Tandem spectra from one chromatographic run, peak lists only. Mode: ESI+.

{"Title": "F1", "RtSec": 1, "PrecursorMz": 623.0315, "ions": [[393.9641, 18], [413.9713, 11], [415.9671, 12], [455.9831, 15], [475.9900, 18], [477.9861, 32], [540.0043, 83], [541.0074, 10], [558.0159, 26], [623.0321, 100]]}

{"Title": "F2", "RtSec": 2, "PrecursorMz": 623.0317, "ions": [[331.9441, 9], [393.9636, 20], [413.9706, 13], [415.9665, 13], [455.9829, 18], [475.9898, 19], [477.9856, 33], [540.0041, 79], [558.0151, 28], [623.0314, 100]]}

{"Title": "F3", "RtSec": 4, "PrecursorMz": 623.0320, "ions": [[393.9647, 17], [413.9707, 10], [415.9662, 11], [455.9830, 15], [475.9898, 17], [477.9855, 29], [540.0037, 80], [541.0063, 10], [558.0150, 26], [623.0314, 100]]}

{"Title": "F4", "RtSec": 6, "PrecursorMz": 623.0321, "ions": [[393.9645, 19], [413.9710, 12], [415.9676, 12], [455.9834, 17], [475.9899, 18], [477.9867, 33], [540.0042, 83], [541.0073, 10], [558.0162, 28], [623.0323, 100]]}

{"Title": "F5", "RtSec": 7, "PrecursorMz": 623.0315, "ions": [[331.9444, 10], [393.9633, 18], [413.9706, 12], [415.9671, 11], [455.9831, 16], [475.9902, 20], [477.9861, 32], [540.0041, 81], [558.0150, 25], [623.0319, 100]]}

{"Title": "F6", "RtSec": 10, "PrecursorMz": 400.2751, "ions": [[72.9041, 11], [113.9371, 12], [115.9322, 100], [131.9497, 9], [133.9451, 66], [151.9600, 9], [373.9536, 11], [393.9617, 10], [395.9591, 11], [400.2748, 86]]}

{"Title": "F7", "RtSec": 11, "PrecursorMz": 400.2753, "ions": [[72.9022, 9], [115.9322, 100], [133.9452, 67], [271.9199, 8], [311.9331, 11], [331.9457, 14], [353.9515, 8], [373.9568, 11], [393.9662, 9], [400.2748, 73]]}

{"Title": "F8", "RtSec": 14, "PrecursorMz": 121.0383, "ions": [[77.0056, 32], [79.0218, 30], [91.0236, 8], [95.0191, 16], [103.0255, 81], [104.0291, 6], [105.0160, 13], [105.0412, 100], [106.0441, 7]]}

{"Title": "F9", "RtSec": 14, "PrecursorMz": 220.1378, "ions": [[98.0672, 6], [114.0284, 8], [128.0450, 11], [130.0979, 7], [132.0416, 7], [142.0985, 19], [146.0574, 66], [184.1139, 25], [202.1257, 100], [203.1287, 10]]}

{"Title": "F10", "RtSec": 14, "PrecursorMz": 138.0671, "ions": [[77.0056, 35], [91.0237, 63], [93.0396, 21], [95.0192, 21], [103.0251, 100], [105.0163, 14], [110.0067, 12], [119.0086, 47], [121.0382, 66], [136.0369, 18]]}

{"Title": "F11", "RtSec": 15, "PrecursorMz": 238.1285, "ions": [[121.0383, 9], [133.0397, 18], [135.0195, 6], [136.0267, 5], [151.0524, 100], [152.0557, 9], [161.0373, 8], [163.0777, 13], [178.1025, 34]]}

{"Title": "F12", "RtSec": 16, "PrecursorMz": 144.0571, "ions": [[91.0235, 25], [103.0251, 7], [113.0026, 7], [115.0270, 62], [116.0326, 13], [117.0317, 40], [127.0290, 12], [128.0252, 9], [142.0412, 16], [144.0567, 100]]}

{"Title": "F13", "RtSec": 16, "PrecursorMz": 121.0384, "ions": [[77.0056, 30], [79.0217, 40], [95.0194, 16], [103.0255, 69], [104.0299, 5], [105.0162, 11], [105.0412, 100], [106.0450, 7]]}

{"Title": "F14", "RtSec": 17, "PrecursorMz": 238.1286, "ions": [[121.0384, 9], [133.0399, 20], [135.0194, 6], [135.0554, 5], [136.0271, 7], [151.0525, 100], [152.0562, 9], [161.0380, 7], [163.0777, 13], [178.1024, 34]]}

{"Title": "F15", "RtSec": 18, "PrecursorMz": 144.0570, "ions": [[91.0227, 25], [103.0248, 12], [113.0027, 11], [115.0269, 56], [116.0323, 14], [117.0327, 41], [127.0291, 10], [128.0245, 13], [142.0419, 21], [144.0566, 100]]}

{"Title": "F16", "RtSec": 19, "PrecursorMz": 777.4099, "ions": [[150.0684, 25], [178.1026, 100], [359.1885, 24], [373.2044, 16], [377.2364, 27], [405.2322, 47], [459.2079, 13], [582.3163, 35], [583.3204, 13], [777.4097, 14]]}

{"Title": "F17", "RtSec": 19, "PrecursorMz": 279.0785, "ions": [[92.0190, 27], [105.0413, 18], [108.0163, 64], [122.0446, 11], [124.0609, 100], [155.9889, 44], [186.0136, 27], [204.0260, 55], [213.0964, 20], [277.0032, 14]]}

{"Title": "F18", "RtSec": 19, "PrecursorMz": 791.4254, "ions": [[150.0685, 28], [178.1026, 60], [373.2047, 91], [374.2080, 22], [391.2528, 51], [392.2558, 13], [419.2484, 100], [420.2519, 27], [596.3320, 68], [597.3352, 27]]}

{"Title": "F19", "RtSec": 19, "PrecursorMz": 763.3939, "ions": [[150.0681, 25], [164.0858, 100], [178.1026, 83], [277.1789, 24], [282.1223, 32], [377.2355, 30], [405.2321, 43], [459.2077, 72], [568.3017, 27], [763.3946, 29]]}

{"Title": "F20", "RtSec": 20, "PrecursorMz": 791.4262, "ions": [[150.0684, 30], [178.1026, 72], [373.2045, 90], [374.2076, 22], [391.2526, 59], [392.2561, 14], [419.2484, 100], [420.2517, 27], [596.3320, 58], [597.3350, 23]]}

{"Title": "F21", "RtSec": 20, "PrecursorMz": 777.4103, "ions": [[150.0683, 17], [178.1025, 100], [179.1057, 13], [359.1881, 11], [373.2041, 11], [391.2525, 15], [405.2321, 16], [419.2480, 23], [582.3168, 22], [777.4087, 16]]}

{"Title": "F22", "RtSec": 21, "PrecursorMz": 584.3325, "ions": [[148.0889, 100], [149.0923, 11], [150.0684, 13], [194.0987, 13], [196.0785, 7], [361.2408, 29], [362.2439, 7], [389.2363, 23], [390.2409, 6], [407.2478, 7]]}

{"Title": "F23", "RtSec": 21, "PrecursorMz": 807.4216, "ions": [[150.0686, 57], [178.1027, 100], [179.0502, 41], [240.1090, 23], [346.1923, 26], [391.2520, 54], [407.2475, 28], [419.2488, 67], [435.2446, 44], [807.4167, 25]]}

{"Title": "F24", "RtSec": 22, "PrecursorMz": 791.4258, "ions": [[150.0681, 43], [178.1026, 100], [359.1884, 47], [373.2047, 79], [377.2368, 35], [391.2530, 52], [405.2322, 67], [419.2487, 88], [582.3162, 43], [596.3326, 49]]}

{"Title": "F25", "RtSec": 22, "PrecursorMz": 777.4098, "ions": [[150.0684, 67], [164.0858, 43], [178.1027, 75], [292.1423, 30], [359.1887, 73], [363.2210, 52], [387.1836, 28], [391.2163, 100], [568.2999, 63], [569.3037, 26]]}

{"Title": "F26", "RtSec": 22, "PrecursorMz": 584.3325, "ions": [[148.0889, 37], [150.0684, 100], [151.0717, 8], [164.0853, 7], [172.1127, 23], [200.1104, 5], [210.0963, 5], [361.2400, 9], [377.1997, 19], [389.2353, 9]]}

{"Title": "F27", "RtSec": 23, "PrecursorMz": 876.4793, "ions": [[178.1027, 80], [391.2533, 69], [392.2567, 15], [419.2484, 28], [440.2501, 13], [566.3215, 22], [637.3602, 21], [663.3764, 100], [664.3789, 43], [876.4797, 19]]}

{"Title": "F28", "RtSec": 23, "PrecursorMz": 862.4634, "ions": [[164.0857, 21], [178.1028, 100], [391.2518, 23], [419.2506, 32], [474.2948, 28], [502.2888, 31], [649.3583, 82], [650.3610, 32], [667.3713, 22], [862.4634, 40]]}

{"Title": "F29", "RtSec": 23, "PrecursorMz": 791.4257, "ions": [[150.0683, 41], [178.1026, 45], [359.1885, 52], [373.2048, 28], [377.2364, 57], [387.1847, 28], [405.2322, 100], [406.2357, 26], [582.3164, 61], [583.3194, 23]]}

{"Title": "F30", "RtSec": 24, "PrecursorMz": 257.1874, "ions": [[103.0260, 5], [105.0413, 95], [106.0450, 11], [153.1161, 9], [187.1035, 33], [188.1066, 5], [257.1870, 100]]}

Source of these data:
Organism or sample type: Moorena bouillonii
Instrument: impact HD
Study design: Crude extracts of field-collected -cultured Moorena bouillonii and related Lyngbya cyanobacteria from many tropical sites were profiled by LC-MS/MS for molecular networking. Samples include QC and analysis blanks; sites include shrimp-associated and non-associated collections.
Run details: shrimp association: shrimp; extract: dichloromethane-methanol (2:1); material: cyanobacterial biomass; setting: Saipan; latitude and longitude as deposited: 15.16 N, 145.76 E
Study: Moorena bouillonii extracts
